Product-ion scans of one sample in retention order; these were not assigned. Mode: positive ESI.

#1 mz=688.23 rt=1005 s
strong (>30%): 126.18 144.21 338.60 350.62 398.68 670.21 671.21
medium (5-30%): 84.13 89.15 96.14 173.54 254.50 272.53 320.58 332.59 339.61 351.62 380.66 399.69 494.98 513.01 688.23

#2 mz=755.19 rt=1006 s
strong (>30%): 173.54 313.58 493.88 494.88
medium (5-30%): 85.11 153.28 165.06 173.55 176.70 181.30 189.93 199.17 199.33 231.20 255.41 256.42 267.77 276.38 314.59 315.63 444.85 585.33

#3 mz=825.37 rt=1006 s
strong (>30%): 313.58 325.60 564.06 565.07
medium (5-30%): 109.21 121.22 137.66 146.85 173.54 239.48 251.49 314.59 326.60 333.44 408.97 538.98 539.82 540.83 551.83 552.84 629.10 825.33

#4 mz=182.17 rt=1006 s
strong (>30%): 117.09 140.13
medium (5-30%): 57.99 118.10 126.10 141.13 141.14 141.25
weak (<5%): 56.00 85.16 99.06 112.20 113.08 118.09 118.09 141.13 142.12 154.15 173.54 182.17 182.20 182.37

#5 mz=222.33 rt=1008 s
strong (>30%): 58.12 91.14 113.08 119.17 178.30 182.17 222.33
medium (5-30%): 112.08 130.11 135.18 140.10 141.10 153.15 154.15 158.13 159.13 163.20 173.54 177.17 181.17 181.30 222.37

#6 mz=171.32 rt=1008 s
strong (>30%): 72.12 89.16 171.32
medium (5-30%): 55.11 83.17 100.21 130.29
weak (<5%): 52.01 63.68 80.42 81.53 96.75 97.40 100.86 104.76 137.02 153.41

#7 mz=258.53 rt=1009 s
strong (>30%): 58.12 258.54
medium (5-30%): 62.12 81.03 81.07 173.54 173.55 247.42
weak (<5%): 58.77 62.81 96.86 102.10 147.54 160.86 211.64 225.50

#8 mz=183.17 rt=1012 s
strong (>30%): 119.09 142.12
medium (5-30%): 59.99 114.08 132.11 155.14 173.54 183.19
weak (<5%): 57.00 73.01 95.15 101.06 138.24 140.13 141.13 142.10 143.13 160.13 183.17

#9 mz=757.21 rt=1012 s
strong (>30%): 313.58 539.82
medium (5-30%): 147.26 165.29 173.54 173.55 239.40 239.47 314.59 465.64 477.87 540.83
weak (<5%): 95.18 167.31 171.93 216.56 312.05 331.61 331.71 388.21 478.87 576.26

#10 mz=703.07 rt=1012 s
strong (>30%): 89.15 203.29 313.59 441.76
medium (5-30%): 87.13 91.07 101.16 111.15 129.18 133.22 146.85 173.54 177.29 185.27 227.18 239.48 314.59 411.51 442.76 503.81 539.83 703.24

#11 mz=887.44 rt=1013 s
strong (>30%): 313.58 507.91
medium (5-30%): 130.02 140.44 149.28 162.81 169.19 173.54 194.02 212.15 219.42 269.44 277.49 314.59 341.16 375.70 388.72 508.91 591.07 609.10 621.78 662.12

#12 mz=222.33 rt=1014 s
strong (>30%): 58.12 113.08 119.17 173.54 178.30 182.17 222.33
medium (5-30%): 91.14 97.07 112.08 135.18 140.10 141.10 153.15 154.15 158.13 159.13 163.20 173.55 181.17 181.30 222.37

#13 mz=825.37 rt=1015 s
strong (>30%): 313.58 325.60 564.06 565.07
medium (5-30%): 95.18 109.21 135.25 173.55 251.49 314.59 326.60 539.82 551.83 825.34
weak (<5%): 97.20 143.36 216.31 231.08 232.11 350.03 433.68 540.83

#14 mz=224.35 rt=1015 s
strong (>30%): 114.08 142.10 224.35
medium (5-30%): 57.00 79.13 93.16 98.07 115.06 121.18 132.10 133.09 138.10 155.14 156.13 157.14 160.13 165.22 178.13 179.17 183.14 183.17 201.17

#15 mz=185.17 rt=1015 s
strong (>30%): 117.09 118.10 140.13 141.14 144.12
medium (5-30%): 61.99 76.02 99.06 121.08 162.13 173.54 181.19 182.20 185.17
weak (<5%): 57.99 59.00 100.07 126.10 142.12 143.13 145.13 185.19

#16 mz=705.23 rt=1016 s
strong (>30%): 510.99 512.00 529.02
medium (5-30%): 244.47 266.55 284.58 492.97 530.03 687.20
weak (<5%): 95.18 104.26 173.54 173.55 173.55 254.54 267.55 285.58 384.48 393.70 471.14 480.42 688.20

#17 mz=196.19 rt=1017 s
strong (>30%): 114.08 132.11 155.14
medium (5-30%): 73.01 91.04 173.54
weak (<5%): 51.99 54.74 84.09 109.07 113.08 127.10 134.13 140.30 155.12 156.15 168.17 173.15 173.17 173.55 196.19 196.36

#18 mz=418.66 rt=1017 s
strong (>30%): 111.15 129.18 149.17 201.31 401.61
medium (5-30%): 71.16 80.33 85.19 91.07 99.14 101.16 141.16 147.21 149.18 173.54 183.28 198.24 202.32 216.19 297.98 329.49 402.62

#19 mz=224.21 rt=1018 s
strong (>30%): 114.08 142.10 224.35
medium (5-30%): 57.00 79.13 93.16 98.07 115.06 121.18 132.11 133.09 138.10 155.14 156.13 157.14 160.13 165.22 178.13 179.17 183.14 183.17 201.17

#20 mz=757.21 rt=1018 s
strong (>30%): 313.58 539.82
medium (5-30%): 147.26 165.29 239.40 239.47 314.59 465.64 477.87 540.83
weak (<5%): 95.18 121.22 123.24 173.54 173.55 240.41 299.36 303.42 331.61 478.87 583.83 596.62

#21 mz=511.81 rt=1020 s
strong (>30%): 327.53 339.63 340.63
medium (5-30%): 81.15 89.15 133.22 155.16 177.29 265.52 283.46 339.60 475.75
weak (<5%): 83.17 91.07 95.18 99.08 109.21 173.19 173.54 173.55 476.76 495.88

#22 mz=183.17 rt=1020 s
strong (>30%): 119.09 142.12
medium (5-30%): 59.99 114.08 132.11 155.14 183.19
weak (<5%): 57.00 58.12 73.01 91.04 95.15 101.06 140.13 141.13 142.10 143.13 160.13 173.54 183.17

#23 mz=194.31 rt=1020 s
strong (>30%): 135.18 194.31
medium (5-30%): 58.12 107.16 112.08
weak (<5%): 52.39 56.57 65.04 65.22 71.01 72.01 72.22 113.08 130.11 135.18 149.21 153.15 153.18 165.97 173.54 173.55 176.25

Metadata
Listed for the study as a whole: Synechococcus, environmental samples
Instrument: Orbitrap ID-X
Extract: PPL solid-phase extraction
Method: Orbitrap ID-X, positive mode, MS2
Material: algal extract
Project: DOM Interlab-LCMS 2021 - lab13
Tags: DOM, Interlab study
